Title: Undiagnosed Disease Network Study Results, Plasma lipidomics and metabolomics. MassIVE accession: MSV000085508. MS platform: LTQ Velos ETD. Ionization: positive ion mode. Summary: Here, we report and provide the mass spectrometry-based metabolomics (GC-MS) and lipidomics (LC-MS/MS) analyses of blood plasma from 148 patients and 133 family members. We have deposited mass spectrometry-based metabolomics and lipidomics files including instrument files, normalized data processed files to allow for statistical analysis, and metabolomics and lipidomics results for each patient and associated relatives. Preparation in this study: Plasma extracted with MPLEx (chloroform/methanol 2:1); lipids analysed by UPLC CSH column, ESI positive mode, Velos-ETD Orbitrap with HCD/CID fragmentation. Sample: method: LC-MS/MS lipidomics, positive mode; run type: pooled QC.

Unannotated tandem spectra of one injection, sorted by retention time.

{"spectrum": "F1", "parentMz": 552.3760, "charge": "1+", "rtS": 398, "mz": [104.1067,105.1100,106.0735,124.9995,163.0155,181.0258,184.0727,240.0978,334.1757,336.1165,414.3282,443.2291,480.1823,492.2592,493.2623,494.9957,526.3129], "rel_int": [999,95,63,222,291,215,223,187,260,65,315,59,89,376,554,75,80]}

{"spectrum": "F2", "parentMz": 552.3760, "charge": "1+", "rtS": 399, "mz": [334.1878,371.1911,413.3370,414.3734,492.3325,493.3225,494.2704,495.2114,517.2312,520.3929,522.4506,533.6583,534.4208,535.2647], "rel_int": [57,20,23,98,175,266,999,30,32,30,109,24,108,37]}

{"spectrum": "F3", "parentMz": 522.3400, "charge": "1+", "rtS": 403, "mz": [104.1067,184.0732,185.0769,186.0777,504.3352], "rel_int": [41,999,388,292,37]}

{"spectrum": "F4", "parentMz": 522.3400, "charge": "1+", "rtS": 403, "mz": [184.0397,185.0229,186.0336,457.3561,485.4472,486.3723,502.3444,503.4342,504.3139], "rel_int": [786,351,249,21,30,33,33,125,999]}

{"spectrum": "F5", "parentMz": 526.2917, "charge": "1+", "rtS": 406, "mz": [180.9771,269.1582,311.1803,385.2237,467.2412,508.2465,526.2841], "rel_int": [66,23,32,390,56,999,925]}

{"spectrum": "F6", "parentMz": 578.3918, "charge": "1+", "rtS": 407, "mz": [239.1958,265.2843,480.4668,518.4338,520.2823,523.1326,543.3602,545.3970,546.5326,559.4886,560.4094,561.3461,569.6234], "rel_int": [26,28,20,24,999,38,22,21,22,159,264,103,73]}

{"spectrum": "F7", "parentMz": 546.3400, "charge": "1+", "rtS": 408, "mz": [104.1067,105.1101,124.9998,184.0732,185.0768,186.0776,528.3356,546.3459], "rel_int": [456,139,23,999,362,229,101,171]}

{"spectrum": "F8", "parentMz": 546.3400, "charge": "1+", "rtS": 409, "mz": [184.0954,185.0936,186.1082,526.4392,527.4348,528.4064,529.4031], "rel_int": [352,132,42,42,880,999,162]}

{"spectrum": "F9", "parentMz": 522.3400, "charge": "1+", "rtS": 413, "mz": [104.1068,105.1101,184.0732,185.0769,186.0777,339.2799,504.3353,522.3460], "rel_int": [468,129,999,397,294,26,129,269]}

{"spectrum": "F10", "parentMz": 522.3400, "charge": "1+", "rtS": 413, "mz": [184.0417,185.0466,186.0162,502.3597,503.3793,504.3396], "rel_int": [253,102,55,44,339,999]}

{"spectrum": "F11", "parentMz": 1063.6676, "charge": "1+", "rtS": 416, "mz": [104.1068,105.1101,125.0000,184.0733,258.1098,483.2485,484.2513,485.2535,502.3290,520.3395,526.3294,542.3228,543.3246,544.3387], "rel_int": [762,26,32,999,32,159,212,117,84,448,90,39,67,436]}

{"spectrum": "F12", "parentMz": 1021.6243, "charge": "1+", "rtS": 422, "mz": [360.4415,461.2833,462.1496,485.4305,502.4781,516.4340,520.4459,522.3106,542.4082,543.4388,544.4257,546.3712,694.4789,863.1935,886.4740,899.6168,918.4667,932.5870,936.4665,960.4917,961.4313,962.7179,963.8162,975.5595,991.2156,1003.3577,1004.5995,1021.6162], "rel_int": [35,229,36,34,71,45,574,496,493,488,342,28,38,56,55,48,103,59,57,999,193,39,46,60,54,34,38,411]}

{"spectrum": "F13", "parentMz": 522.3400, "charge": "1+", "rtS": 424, "mz": [184.0172,185.0301,186.0097,461.1611,502.3756,503.5375,504.3213], "rel_int": [153,73,57,532,38,78,999]}

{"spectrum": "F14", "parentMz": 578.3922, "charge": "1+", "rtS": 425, "mz": [147.1661,165.1207,355.1987,401.2376,404.3416,520.2962,541.5372,559.4846,560.4579,561.4929,569.4720], "rel_int": [28,37,22,21,23,999,32,187,222,66,29]}

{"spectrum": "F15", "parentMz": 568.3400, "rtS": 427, "mz": [104.1068,146.9818,184.0733,363.2893,375.2505,385.2716,455.2168,456.2203,509.2638,568.3394], "rel_int": [34,693,28,305,22,161,210,52,999,342]}

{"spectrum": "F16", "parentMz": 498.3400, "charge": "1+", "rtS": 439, "mz": [104.1067,184.0732,185.0769,186.0776,480.3348,498.3445], "rel_int": [36,999,419,319,29,26]}

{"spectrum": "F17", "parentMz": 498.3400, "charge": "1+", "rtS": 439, "mz": [184.0360,185.0401,186.0497,478.3722,479.3271,480.3261], "rel_int": [842,364,250,45,349,999]}

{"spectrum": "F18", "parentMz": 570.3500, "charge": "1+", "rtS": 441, "mz": [104.1068,184.0733,258.1100,510.2671,511.2703,552.3455,570.3553], "rel_int": [517,999,24,80,53,106,166]}

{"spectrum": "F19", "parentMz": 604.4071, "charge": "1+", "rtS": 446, "mz": [184.1469,264.1046,265.2255,268.1557,351.2915,491.3657,492.3171,517.3886,518.4578,519.3434,520.3759,544.2670,545.1836,546.3409,586.5277,587.5138], "rel_int": [23,20,24,66,21,22,91,24,39,999,42,80,58,375,167,85]}

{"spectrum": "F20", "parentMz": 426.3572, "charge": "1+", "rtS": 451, "mz": [121.1516,139.0833,149.1853,153.1749,157.0480,163.1780,167.2000,177.2274,181.1959,191.2422,195.1782,209.2552,213.1313,227.1499,241.1964,247.2866,255.1737,265.2601,269.1739,283.2045,297.2229,311.2327,325.2565,367.2921], "rel_int": [24,22,31,36,45,38,40,33,31,25,31,21,28,57,103,157,160,306,203,242,231,200,75,999]}

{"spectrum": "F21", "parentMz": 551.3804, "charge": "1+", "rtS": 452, "mz": [146.9817,346.3331,368.3150,491.3006,492.3072,508.2491,551.3813], "rel_int": [999,582,59,21,981,22,196]}

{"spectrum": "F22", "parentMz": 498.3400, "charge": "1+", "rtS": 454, "mz": [104.1067,105.1100,184.0732,185.0768,186.0776,315.2791,479.3320,480.3345,498.3459], "rel_int": [424,134,999,405,253,27,21,80,135]}

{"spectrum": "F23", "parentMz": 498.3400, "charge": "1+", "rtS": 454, "mz": [104.1097,105.1147,184.0932,185.0998,186.0851,478.4387,479.4005,480.3668], "rel_int": [77,34,312,117,50,42,999,804]}

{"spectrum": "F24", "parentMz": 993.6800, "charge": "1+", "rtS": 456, "mz": [104.1068,105.1101,124.9998,184.0733,185.0768,186.0778,258.1096,478.3289,479.3326,480.3351,496.3397,497.3430,498.3457], "rel_int": [619,110,23,999,194,58,27,81,116,72,454,674,453]}

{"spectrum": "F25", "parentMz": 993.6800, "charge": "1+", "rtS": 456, "mz": [478.3254,479.3210,480.3514,496.3441,497.3350,498.3209,510.3622,511.3688,512.3550,599.4147,600.4441,601.4321], "rel_int": [132,179,113,716,999,641,47,71,53,175,360,297]}

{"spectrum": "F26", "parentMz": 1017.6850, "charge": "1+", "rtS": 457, "mz": [104.1068,124.9997,184.0732,478.3289,496.3396,522.3552], "rel_int": [146,28,999,44,238,50]}

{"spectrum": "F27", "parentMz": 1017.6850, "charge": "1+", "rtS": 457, "mz": [478.3427,496.2964,504.2877,510.3065,522.3054,536.3152,625.4254,679.3345,958.6995], "rel_int": [157,942,123,78,999,64,393,60,25]}

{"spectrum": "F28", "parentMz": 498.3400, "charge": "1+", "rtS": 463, "mz": [104.1068,105.1100,184.0732,185.0769,186.0777,315.2782,480.3347,498.3460], "rel_int": [410,141,999,406,307,28,95,172]}

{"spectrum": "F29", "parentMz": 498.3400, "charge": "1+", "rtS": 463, "mz": [104.0815,105.0685,184.0747,185.0571,186.0922,478.4192,479.4130,480.3465,480.9971], "rel_int": [61,26,211,100,62,49,321,999,25]}

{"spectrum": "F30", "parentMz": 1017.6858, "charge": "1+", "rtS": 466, "mz": [104.1068,124.9996,184.0732,258.1099,478.3287,496.3395,504.3444,522.3551], "rel_int": [529,26,999,31,93,485,92,475]}

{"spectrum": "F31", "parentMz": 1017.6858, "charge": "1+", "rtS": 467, "mz": [478.3629,496.3288,504.3227,510.3239,522.3073,536.3572,599.4227,625.4304,958.6743], "rel_int": [137,909,157,73,999,69,305,305,23]}

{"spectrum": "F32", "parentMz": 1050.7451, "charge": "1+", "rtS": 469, "mz": [104.1068,124.9998,184.0733,258.1099,504.3447,511.3888,522.3555,529.3994], "rel_int": [567,26,999,32,95,101,501,502]}

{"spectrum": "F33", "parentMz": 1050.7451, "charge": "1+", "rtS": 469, "mz": [504.3618,511.3781,522.3433,523.3793,528.5925,529.4003,536.3572,543.4083,625.4348,632.4632,991.7487], "rel_int": [152,160,971,27,35,999,73,73,321,348,20]}

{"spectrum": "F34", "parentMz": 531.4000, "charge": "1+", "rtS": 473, "mz": [104.1068,105.1101,184.0732,185.0770,186.0777,348.3384,513.3953,531.4048], "rel_int": [444,143,999,381,263,25,122,289]}

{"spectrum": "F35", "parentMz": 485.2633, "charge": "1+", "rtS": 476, "mz": [146.9323,302.2822,339.2550,340.3333,361.3236,362.2436,441.2614,442.2757,466.4550,467.3329,485.2673], "rel_int": [289,10,307,49,118,18,165,10,12,73,999]}

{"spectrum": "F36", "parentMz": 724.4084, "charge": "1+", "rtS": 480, "mz": [120.0368,150.1846,157.0987,210.2061,319.8098,393.0852,401.1467,411.2511,469.1048,525.1804,526.1668,547.4963,581.2421,637.3057], "rel_int": [27,37,29,31,39,43,39,41,47,156,46,39,999,372]}

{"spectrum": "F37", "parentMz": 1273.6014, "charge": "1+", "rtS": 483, "mz": [192.1669,285.8293,337.0219,393.0866,413.0312,431.5068,469.1140,509.1186,525.1796,581.2426,637.3040,701.1581,907.5898,979.7144,1141.6138], "rel_int": [22,22,45,128,28,21,39,21,283,999,281,20,22,21,21]}

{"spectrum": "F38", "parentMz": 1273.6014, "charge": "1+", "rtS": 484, "mz": [469.0893,525.1339,581.2255,637.2636], "rel_int": [26,135,394,999]}

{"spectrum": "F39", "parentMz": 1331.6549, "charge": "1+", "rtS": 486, "mz": [545.2947,659.1537,695.5656,836.7037,852.6272,903.3558,1052.1903,1175.7927,1264.6669,1271.1169,1299.1589,1301.8496,1319.9299], "rel_int": [716,323,268,121,261,774,501,350,853,341,374,562,999]}

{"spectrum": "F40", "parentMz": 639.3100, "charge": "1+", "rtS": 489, "mz": [337.0231,338.0273,339.0290,393.0860,394.0893,395.0912,471.1233,526.1837,527.1856,582.2464,583.2489,639.3118], "rel_int": [33,29,22,42,85,67,29,134,308,208,999,141]}

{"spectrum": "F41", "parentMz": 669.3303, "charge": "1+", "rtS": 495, "mz": [181.0261,189.0312,227.0468,245.0937,283.1094,313.1201,339.1720,353.1878,369.1823,383.1983,501.1439,557.2064,613.2693,669.3317], "rel_int": [166,27,29,71,118,309,29,27,992,32,38,556,999,472]}

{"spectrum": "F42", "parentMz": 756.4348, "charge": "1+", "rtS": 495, "mz": [181.0260,245.0931,283.1089,313.1197,339.1719,369.1822,557.2061,613.2689,669.3312], "rel_int": [29,25,34,93,22,503,268,999,988]}

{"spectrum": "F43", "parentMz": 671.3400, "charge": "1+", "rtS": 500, "mz": [181.0260,182.0292,183.0296,245.0932,246.0962,283.1094,284.1126,285.1152,313.1196,314.1228,315.1253,369.1821,370.1859,371.1884,503.1481,557.2073,558.2097,559.2117,613.2700,614.2715,615.2750,671.3357], "rel_int": [190,54,22,58,40,74,59,32,183,195,89,434,700,445,26,68,343,437,42,477,999,517]}

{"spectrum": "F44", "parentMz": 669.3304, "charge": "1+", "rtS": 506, "mz": [181.0261,189.0304,227.0469,245.0936,283.1090,313.1199,339.1721,353.1891,369.1822,383.1981,501.1437,557.2060,613.2689,669.3313], "rel_int": [163,28,28,75,115,265,26,22,999,32,41,547,978,427]}

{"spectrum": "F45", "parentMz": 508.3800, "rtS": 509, "mz": [104.1111,184.0839,199.1095,240.2439,431.3752,449.3165,489.5782,490.4973], "rel_int": [999,147,20,24,74,84,43,177]}

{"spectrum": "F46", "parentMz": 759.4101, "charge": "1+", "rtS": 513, "mz": [184.0732,189.0311,241.0625,245.0935,371.1999,401.2083,677.4105,701.3570], "rel_int": [111,31,112,173,40,999,30,143]}

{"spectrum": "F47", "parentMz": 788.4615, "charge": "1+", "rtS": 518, "mz": [184.0732,189.0312,241.0623,245.0936,301.1564,371.1977,401.2083,701.3575], "rel_int": [84,57,133,207,31,39,999,102]}

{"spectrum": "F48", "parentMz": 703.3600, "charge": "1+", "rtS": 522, "mz": [184.0734,189.0313,190.0347,191.0350,241.0626,242.0658,243.0683,245.0937,246.0973,247.0989,302.1594,401.2085,402.2123,403.2149,643.4305,645.4471,703.3679], "rel_int": [42,254,79,30,268,173,59,499,316,117,24,625,999,788,32,38,48]}

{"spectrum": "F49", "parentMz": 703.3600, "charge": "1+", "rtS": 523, "mz": [189.0267,241.0385,245.1413,246.1426,372.1939,373.3160,401.2278,402.2376,403.2237,621.3651,643.4223,644.4941,645.4145,646.3858,647.3474,685.5309], "rel_int": [27,30,37,28,26,21,622,999,916,23,28,31,24,30,95,25]}

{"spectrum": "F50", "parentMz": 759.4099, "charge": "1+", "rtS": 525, "mz": [184.0729,189.0313,228.2323,240.1845,241.0625,245.0938,301.1530,372.9140,374.6983,401.2084,658.9621,701.3537,743.8193], "rel_int": [150,68,20,28,89,191,30,23,21,999,26,134,22]}

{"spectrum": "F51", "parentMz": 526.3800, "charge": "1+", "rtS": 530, "mz": [184.0573,185.0661,186.0941,506.4417,507.4418,508.3963], "rel_int": [823,345,219,44,236,999]}
